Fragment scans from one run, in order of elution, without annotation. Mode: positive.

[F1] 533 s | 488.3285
72.090:16, 144.062:15, 147.105:14, 153.060:15, 171.118:16, 175.103:15, 186.078:15, 198.223:17, 213.067:14, 213.099:22, 215.131:16, 228.101:16, 241.098:95, 242.101:17, 246.087:17, 269.126:26, 274.045:15, 320.121:16, 330.138:14, 354.307:14, 363.173:20, 375.194:55, 376.208:21, 378.162:15, 389.213:14, 404.221:16, 431.353:22, 488.329:1000

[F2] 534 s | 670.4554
81.033:11, 117.091:12, 178.137:9, 186.126:17, 307.151:9, 311.291:11, 324.181:9, 332.187:24, 361.180:9, 361.214:28, 362.222:11, 389.254:13, 390.258:19, 445.269:8, 447.316:9, 448.292:14, 499.279:10, 505.333:17, 561.380:8, 563.381:15, 564.386:12, 609.396:9, 611.411:10, 621.429:10, 653.608:8, 668.432:9, 668.939:15, 670.455:1000

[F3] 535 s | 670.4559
109.102:16, 145.095:8, 157.103:17, 184.074:19, 187.130:16, 189.092:14, 197.116:12, 244.166:14, 250.187:9, 273.181:9, 283.269:17, 308.146:10, 311.296:15, 332.186:10, 342.341:13, 343.199:8, 361.213:31, 362.217:14, 364.318:11, 388.245:20, 389.254:29, 447.298:9, 505.330:17, 506.341:14, 563.368:9, 621.430:15, 668.445:9, 670.455:1000

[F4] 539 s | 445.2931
105.075:16, 121.064:11, 123.080:19, 130.089:11, 131.084:12, 133.025:13, 162.141:12, 182.126:13, 195.099:11, 197.081:21, 217.105:12, 221.977:11, 233.119:10, 313.212:11, 333.168:118, 335.163:11, 339.147:12, 349.161:13, 360.217:11, 379.369:11, 383.317:11, 389.238:65, 427.361:12, 428.348:12, 443.205:12, 443.302:13, 443.343:16, 445.293:1000

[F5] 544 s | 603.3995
209.079:54, 223.146:173, 234.114:48, 279.206:64, 323.161:59, 325.216:160, 341.308:134, 342.301:56, 387.269:79, 409.269:122, 410.279:83, 431.258:47, 432.257:50, 491.280:61, 521.402:158, 522.404:69, 523.386:60, 525.891:176, 526.894:86, 527.895:48, 543.381:315, 543.904:71, 544.382:204, 544.897:44, 561.286:43, 601.365:50, 601.440:57, 603.399:1000

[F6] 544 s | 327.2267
80.948:166, 81.071:194, 98.985:478, 100.088:183, 107.086:194, 120.089:132, 123.080:173, 136.093:163, 147.120:249, 151.152:152, 160.075:166, 167.009:183, 179.107:132, 181.080:145, 184.890:135, 186.221:1000, 187.076:142, 187.237:215, 193.195:159, 210.095:149, 223.971:138, 245.957:263, 284.296:152, 312.197:170, 327.228:741

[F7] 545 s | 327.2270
83.089:264, 97.103:301, 104.994:258, 114.052:239, 121.098:239, 123.048:344, 125.020:282, 140.037:270, 142.073:368, 153.128:325, 162.049:233, 172.168:301, 175.016:515, 179.065:350, 184.888:239, 186.223:423, 187.226:344, 209.082:295, 220.135:282, 284.294:1000, 285.298:301, 327.227:994

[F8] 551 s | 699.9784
97.103:10, 151.113:15, 157.103:15, 184.072:21, 186.129:12, 201.135:13, 209.082:15, 237.113:19, 300.148:13, 328.136:11, 331.111:12, 345.163:11, 351.261:11, 365.222:71, 365.264:13, 366.216:21, 389.250:19, 390.259:15, 449.301:13, 486.255:12, 506.339:26, 538.348:13, 586.379:19, 621.415:15, 644.433:11, 698.357:14, 698.462:16, 699.978:1000

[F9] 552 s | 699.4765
101.095:14, 114.056:11, 117.093:36, 133.089:12, 154.086:14, 175.133:19, 197.083:21, 205.125:21, 227.111:27, 228.199:12, 237.076:11, 253.104:25, 311.293:22, 313.190:18, 343.250:16, 390.251:18, 447.293:29, 489.280:13, 505.341:40, 513.331:15, 558.436:15, 561.361:11, 564.387:21, 605.536:12, 622.411:11, 679.465:23, 692.357:16, 699.476:1000

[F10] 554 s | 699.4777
81.070:20, 99.086:19, 110.106:19, 159.084:17, 162.910:30, 184.078:19, 185.097:19, 206.140:19, 222.905:18, 232.069:29, 237.034:20, 237.117:20, 311.112:16, 311.288:22, 317.160:29, 331.202:17, 393.206:21, 447.286:41, 537.337:23, 563.375:22, 621.457:27, 634.793:16, 661.338:16, 670.449:18, 682.488:17, 695.892:17, 697.461:17, 699.477:1000

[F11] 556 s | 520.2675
151.080:49, 153.132:38, 159.063:56, 161.122:58, 170.092:50, 173.130:38, 210.079:78, 222.078:37, 232.065:40, 267.277:36, 274.048:124, 287.053:65, 324.334:34, 325.174:37, 330.105:58, 368.159:35, 381.303:91, 386.173:1000, 387.177:246, 388.175:42, 399.396:36, 444.213:37, 461.328:77, 463.302:255, 488.245:43, 501.372:37, 518.361:101, 520.268:948

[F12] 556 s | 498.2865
151.146:43, 153.130:42, 159.067:60, 184.075:106, 197.078:78, 241.101:97, 243.113:50, 252.065:309, 253.072:106, 254.081:89, 255.081:40, 259.244:48, 265.072:196, 266.080:138, 268.057:54, 269.063:61, 285.166:45, 296.091:42, 327.115:46, 364.191:1000, 365.196:290, 367.172:76, 374.188:113, 390.211:41, 396.218:63, 440.245:69, 441.221:49, 441.245:40

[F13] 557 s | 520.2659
104.109:78, 157.085:46, 159.069:156, 165.087:42, 179.072:44, 181.052:38, 184.073:47, 197.083:43, 251.127:31, 274.042:95, 287.054:40, 288.062:69, 365.270:51, 381.271:35, 381.303:139, 386.173:965, 387.176:301, 388.184:75, 403.276:38, 404.287:34, 409.223:31, 459.250:32, 463.304:223, 464.308:50, 488.245:35, 518.313:51, 518.370:131, 520.268:1000

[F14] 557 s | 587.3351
85.030:24, 120.087:21, 121.064:22, 121.105:26, 137.061:21, 151.077:30, 211.093:19, 227.056:18, 247.237:20, 260.169:30, 261.136:24, 277.999:19, 310.979:22, 311.259:19, 333.174:18, 335.128:18, 346.158:21, 430.272:18, 452.263:26, 474.235:26, 480.347:23, 525.901:47, 526.890:19, 529.891:70, 566.927:26, 585.455:37, 585.516:60, 587.334:1000

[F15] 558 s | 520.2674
133.071:49, 153.085:36, 157.085:50, 159.064:127, 179.067:67, 184.074:35, 197.078:66, 265.256:36, 274.051:120, 275.055:35, 287.057:61, 288.057:58, 349.194:48, 353.233:48, 365.274:45, 381.264:37, 381.297:95, 382.307:65, 386.174:1000, 387.177:268, 404.189:35, 444.218:39, 461.320:46, 463.304:199, 464.311:58, 479.271:124, 518.365:215, 520.266:793

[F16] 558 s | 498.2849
85.105:47, 95.087:41, 133.101:45, 149.132:45, 166.098:42, 171.082:44, 177.156:56, 197.082:49, 229.109:53, 232.059:51, 241.100:40, 252.066:172, 253.071:151, 254.083:123, 255.087:46, 259.242:70, 265.074:132, 266.081:132, 268.063:55, 269.066:40, 361.179:47, 364.012:61, 364.192:1000, 365.194:240, 381.191:75, 440.247:88, 441.214:73, 498.282:96

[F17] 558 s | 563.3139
105.070:97, 129.077:80, 143.086:78, 145.101:55, 171.082:190, 184.071:77, 193.105:54, 199.110:57, 209.086:101, 309.329:68, 310.310:78, 311.176:68, 311.317:56, 313.919:64, 318.916:57, 357.191:76, 385.177:76, 431.264:74, 448.350:57, 452.272:92, 479.328:94, 480.272:59, 504.375:71, 507.250:63, 529.880:116, 547.903:73, 561.351:86, 563.313:1000

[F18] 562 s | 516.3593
121.096:12, 130.994:19, 134.095:19, 148.111:26, 149.118:12, 157.069:12, 199.072:12, 203.087:20, 213.062:12, 254.042:16, 255.115:27, 260.162:15, 269.127:66, 270.131:13, 294.155:13, 307.112:13, 353.197:12, 359.174:12, 363.173:19, 385.289:15, 386.173:42, 388.201:12, 402.214:12, 403.218:13, 404.189:14, 431.259:15, 514.339:26, 516.359:1000

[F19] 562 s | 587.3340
116.079:52, 131.086:37, 135.112:40, 151.073:65, 152.088:60, 159.088:48, 182.192:37, 197.096:40, 213.073:34, 254.039:56, 267.119:47, 341.304:32, 366.108:32, 419.244:44, 513.274:44, 525.898:83, 526.900:57, 529.883:35, 530.354:51, 531.274:59, 532.272:32, 548.907:35, 558.022:94, 565.924:35, 585.368:1000, 585.441:146, 585.515:103, 587.333:885

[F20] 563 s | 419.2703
147.122:75, 158.096:89, 159.099:84, 184.073:87, 200.080:70, 210.078:209, 260.165:177, 291.115:233, 292.119:198, 293.137:87, 306.169:201, 307.172:86, 319.145:475, 320.158:90, 321.145:223, 332.155:86, 333.162:145, 336.198:260, 337.201:66, 348.185:519, 349.188:192, 361.191:249, 362.197:85, 377.240:67, 378.247:70, 389.226:267, 390.227:80, 419.269:1000

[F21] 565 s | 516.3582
67.056:15, 149.129:16, 155.073:14, 179.179:18, 189.071:16, 191.128:15, 230.174:17, 240.138:15, 255.118:43, 269.130:76, 270.136:24, 271.082:17, 283.266:15, 290.176:20, 303.158:14, 309.119:22, 363.168:53, 364.173:22, 387.223:17, 388.202:34, 402.220:33, 403.226:18, 419.238:20, 433.135:14, 475.298:21, 514.326:21, 514.349:27, 516.359:1000

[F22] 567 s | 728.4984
72.086:19, 104.108:17, 109.102:15, 115.077:32, 153.132:14, 157.100:27, 184.077:27, 186.126:51, 259.143:15, 297.167:22, 425.216:16, 447.300:21, 496.292:17, 505.337:17, 564.376:18, 591.534:78, 592.393:16, 610.405:18, 621.415:23, 649.479:18, 672.463:16, 685.439:43, 686.435:20, 687.446:32, 687.792:15, 720.336:23, 721.155:16, 728.496:1000

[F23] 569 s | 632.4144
216.139:56, 217.122:26, 244.133:28, 249.110:21, 262.146:45, 263.150:27, 266.140:23, 290.136:55, 293.179:49, 308.150:152, 336.250:21, 404.208:23, 460.269:63, 461.277:24, 516.336:26, 517.336:32, 518.271:32, 520.290:36, 521.300:21, 549.343:30, 551.359:33, 570.379:21, 572.392:178, 573.395:57, 574.398:22, 576.377:27, 630.396:166, 632.414:1000

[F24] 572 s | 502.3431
122.097:7, 133.100:10, 134.095:7, 167.107:8, 186.122:9, 195.104:11, 212.104:15, 213.101:35, 214.107:13, 223.099:13, 225.104:7, 229.110:13, 238.150:7, 239.088:11, 241.098:115, 242.102:11, 243.113:19, 285.219:8, 347.228:7, 360.172:8, 362.311:7, 374.188:51, 375.191:38, 375.229:7, 393.221:11, 415.112:7, 500.402:29, 502.343:1000

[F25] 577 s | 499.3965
113.061:13, 123.041:14, 123.118:13, 132.085:21, 152.041:17, 184.135:16, 193.136:15, 213.102:21, 241.098:49, 271.209:12, 296.135:13, 321.158:12, 327.184:14, 347.225:12, 360.177:13, 361.185:17, 365.158:12, 369.200:12, 374.192:20, 378.337:13, 389.196:12, 391.193:13, 398.273:15, 441.217:18, 483.242:15, 497.275:47, 497.392:12, 499.396:1000

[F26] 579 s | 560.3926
150.131:10, 151.077:18, 179.071:66, 181.123:48, 182.126:9, 197.081:98, 198.085:17, 207.136:9, 208.135:24, 236.129:118, 237.134:24, 239.095:12, 336.141:35, 337.142:10, 388.247:23, 391.210:10, 446.253:18, 448.268:203, 449.275:33, 450.274:12, 451.232:24, 500.371:43, 501.374:14, 503.333:11, 519.264:33, 520.259:12, 558.379:42, 560.392:1000

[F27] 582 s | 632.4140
124.052:84, 153.058:46, 175.102:46, 194.129:124, 205.121:136, 221.152:57, 248.128:617, 249.130:46, 266.138:415, 267.142:77, 280.167:59, 284.148:126, 285.153:47, 293.173:263, 294.177:68, 308.151:42, 319.189:123, 394.231:47, 460.271:44, 461.271:45, 477.323:179, 478.333:38, 491.337:93, 521.268:51, 572.397:51, 573.392:38, 630.445:44, 632.414:1000

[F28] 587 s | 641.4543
104.070:49, 205.169:81, 216.135:47, 234.149:63, 235.138:53, 260.132:61, 262.141:110, 278.137:51, 280.154:182, 289.195:65, 293.171:88, 298.167:151, 317.188:294, 318.187:93, 335.197:128, 336.202:52, 365.195:125, 469.301:80, 472.269:63, 474.285:50, 477.319:996, 478.323:402, 479.328:57, 560.392:93, 584.391:118, 639.393:56, 639.426:61, 641.450:1000

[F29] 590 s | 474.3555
123.043:10, 151.111:7, 210.081:9, 248.090:14, 250.108:25, 251.047:40, 251.084:7, 251.105:8, 262.078:11, 263.082:7, 305.129:16, 307.110:10, 360.219:12, 361.187:10, 362.230:222, 363.173:52, 363.234:56, 364.176:9, 364.239:9, 365.190:18, 377.175:8, 413.267:13, 415.277:11, 417.256:11, 459.301:10, 472.339:17, 474.356:1000

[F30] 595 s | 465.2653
77.039:45, 91.056:87, 106.067:56, 120.058:33, 134.072:32, 153.067:34, 165.071:24, 180.081:32, 185.090:32, 210.103:225, 211.109:124, 212.115:91, 224.118:52, 225.130:44, 240.139:33, 254.154:177, 255.159:38, 303.153:26, 317.163:27, 338.216:23, 346.203:28, 360.204:42, 385.179:23, 407.187:25, 408.195:50, 409.195:34, 463.341:45, 465.264:1000

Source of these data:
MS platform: impact
Preparation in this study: Cultures disrupted, extracted with 1:1 ethyl acetate/methanol, dried, resuspended in methanol with glycocholic acid; Bruker Maxis II qTOF, C18 column, 9 min water-acetonitrile gradient, positive ESI data-dependent MS/MS.
Time: 72 h
Setting: static 24-well plate, 37 C
Run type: medium control
Medium: Romling artificial sputum medium
Study: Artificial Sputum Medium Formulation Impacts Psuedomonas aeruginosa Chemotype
